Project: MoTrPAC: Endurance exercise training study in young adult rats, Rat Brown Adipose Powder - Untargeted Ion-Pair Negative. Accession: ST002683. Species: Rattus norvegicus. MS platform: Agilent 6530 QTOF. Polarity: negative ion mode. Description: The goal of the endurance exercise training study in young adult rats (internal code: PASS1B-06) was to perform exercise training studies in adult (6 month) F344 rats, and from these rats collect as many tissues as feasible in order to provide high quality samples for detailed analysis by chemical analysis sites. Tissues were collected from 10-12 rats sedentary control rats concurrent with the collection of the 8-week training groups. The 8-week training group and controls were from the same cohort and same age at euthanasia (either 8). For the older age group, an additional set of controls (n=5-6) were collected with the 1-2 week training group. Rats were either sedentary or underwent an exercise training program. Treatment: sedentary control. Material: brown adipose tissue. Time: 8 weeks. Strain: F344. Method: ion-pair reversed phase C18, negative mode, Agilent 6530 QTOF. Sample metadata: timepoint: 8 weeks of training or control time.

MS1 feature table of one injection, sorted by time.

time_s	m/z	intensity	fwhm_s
861	1086.008	3.2e3	31
861	1104.999	3.1e3	33
861	1048.009	3.1e3	16
861	1135.002	3.1e3	18
861	1068.007	3.0e3	25
861	1023.998	2.9e3	35
861	977.997	2.9e3	18
861	1016.004	2.9e3	24
861	295.146	2.9e3	4
861	1020.001	2.8e3	38
861	573.290	2.8e3	29
861	1121.005	2.7e3	22
861	971.999	2.7e3	27
861	961.998	2.5e3	26
861	964.989	2.5e3	29
861	1036.991	2.5e3	17
861	974.001	2.4e3	35
861	919.994	2.2e3	29
861	933.994	2.2e3	30
861	998.993	2.1e3	27
861	556.261	2.1e3	16
862	484.256	4.9e3	21
862	744.925	3.8e3	5
862	1136.010	3.7e3	33
862	972.234	3.6e3	7
862	1080.006	3.1e3	35
862	1010.003	2.9e3	36
862	1198.010	2.7e3	17
862	939.997	2.7e3	26
862	970.000	2.7e3	24
862	965.998	2.7e3	30
862	992.008	2.6e3	21
862	943.998	2.2e3	28
863	605.035	5.5e3	5
863	520.060	5.4e3	4
863	774.983	3.7e3	4
863	560.259	3.6e3	7
863	1172.999	3.4e3	28
863	1142.011	3.3e3	38
863	1118.008	3.2e3	39
863	1042.006	3.2e3	39
863	690.009	3.1e3	4
863	1138.012	3.1e3	44
863	1156.013	3.1e3	39
863	1194.014	2.9e3	23
863	1054.008	2.9e3	39
863	1164.012	2.9e3	38
863	987.996	2.9e3	35
863	472.312	2.6e3	5
863	498.275	2.0e3	21
864	538.279	5.1e3	9
864	1160.013	3.3e3	36
864	1072.008	3.2e3	34
864	1184.014	3.2e3	34
864	1192.014	3.2e3	33
864	1092.006	3.1e3	35
864	1018.274	3.0e3	7
864	1030.002	3.0e3	32
864	755.213	2.9e3	4
864	1050.017	2.8e3	9
864	1032.005	2.8e3	30
864	994.003	2.7e3	25
864	947.999	2.5e3	37
864	951.996	2.4e3	33
864	945.995	2.3e3	18
864	949.998	2.3e3	32
864	925.994	2.1e3	27
864	1017.005	2.0e3	21
865	440.143	5.7e3	5
865	567.296	3.8e3	5
865	1148.008	3.8e3	34
865	1070.010	3.5e3	30
865	714.253	3.4e3	4
865	1061.997	3.3e3	8
865	1084.007	3.3e3	38
865	1110.010	3.3e3	35
865	1124.012	3.3e3	11
865	1186.015	3.2e3	41
865	1132.012	3.0e3	29
865	1166.013	3.0e3	36
865	1074.006	3.0e3	35
865	1058.004	2.9e3	30
865	1001.999	2.9e3	21
865	1096.009	2.9e3	42
865	957.999	2.8e3	27
866	1146.888	4.8e3	11
866	309.144	4.7e3	9
866	1146.011	3.9e3	33
866	566.291	3.9e3	4
866	1122.011	3.6e3	36
866	1102.007	3.3e3	30
866	1150.014	3.2e3	33
866	1174.014	3.2e3	24
866	1008.003	3.1e3	34
866	1172.015	3.0e3	43
866	998.004	2.8e3	31
866	1083.001	2.8e3	21
866	1062.987	2.6e3	21
866	352.231	2.2e3	30
866	1020.991	2.1e3	20
866	941.998	2.0e3	32
867	948.239	5.0e3	8
867	520.268	3.8e3	5
867	1116.010	3.7e3	34
867	1090.007	3.4e3	30
867	494.310	3.3e3	24
867	1104.010	3.3e3	32
867	1158.013	3.2e3	40
867	1078.004	3.1e3	38
867	1100.007	2.9e3	34
868	503.362	9.6e3	5
868	976.942	8.1e3	7
868	787.221	7.6e3	7
868	872.194	7.5e3	8
868	702.247	6.8e3	7
868	617.272	6.6e3	7
868	595.292	6.2e3	7
868	1061.916	5.9e3	9
868	1127.117	4.7e3	7
868	1042.145	4.4e3	7
868	379.143	4.2e3	8
868	544.261	4.1e3	35
868	1108.010	3.4e3	27
868	1180.011	3.3e3	29
868	1064.003	3.1e3	31
868	1162.013	3.1e3	33
868	1026.004	3.0e3	34
868	1060.000	3.0e3	14
868	365.221	2.9e3	4
868	976.002	2.6e3	36
868	796.491	2.4e3	4
868	360.136	2.1e3	7
868	542.293	2.0e3	35
869	957.169	7.2e3	8
869	494.275	4.4e3	17
869	723.018	4.3e3	8
869	1098.008	3.6e3	33
869	1061.982	3.4e3	6
869	1190.017	3.3e3	39
869	1176.013	3.1e3	34
869	1043.999	3.1e3	19
869	990.000	3.1e3	27
869	1106.008	3.0e3	36
869	1046.004	2.9e3	32
869	893.986	2.6e3	20
869	1038.998	2.4e3	15
869	955.995	2.4e3	35
869	963.998	2.4e3	16
869	1000.005	2.3e3	26
869	310.145	2.0e3	9
870	389.294	7.7e3	27
870	472.324	4.4e3	5
870	1120.006	3.3e3	36
870	1028.002	3.2e3	32
870	1034.002	3.0e3	34
870	1188.018	3.0e3	38
870	1040.003	2.9e3	44
870	1014.000	2.9e3	31
870	995.990	2.8e3	26
870	1050.003	2.8e3	21
870	985.999	2.7e3	41
870	871.997	2.6e3	11
870	927.999	2.4e3	36
870	937.997	2.3e3	27
870	1185.004	2.1e3	13
871	794.929	4.6e3	6
871	1088.007	3.6e3	30
871	1130.017	3.2e3	24
871	126.985	2.1e3	43
871	892.981	2.1e3	8
872	291.188	5.2e3	4
872	1066.281	3.8e3	7
872	1144.013	3.2e3	36
872	556.273	2.0e3	9
873	388.233	9.4e3	4
873	498.326	8.2e3	5
873	501.302	5.5e3	4
873	756.227	4.7e3	5
873	489.349	3.9e3	12
873	841.202	3.1e3	4
873	115.917	2.7e3	48
873	1181.093	2.3e3	4
873	1011.152	2.2e3	4
873	1048.001	2.1e3	15
873	1096.121	2.0e3	4
874	581.315	6.9e3	4
874	295.219	5.0e3	5
874	280.148	4.0e3	28
874	671.252	3.1e3	5
874	554.284	2.6e3	21
874	886.009	2.6e3	4
874	969.997	2.5e3	13
874	1196.011	2.5e3	15
874	1001.997	2.5e3	14
874	497.296	2.1e3	16
875	283.231	5.0e3	6
875	611.362	4.5e3	9
875	768.211	4.5e3	5
875	1124.000	2.8e3	9
875	402.282	2.7e3	32
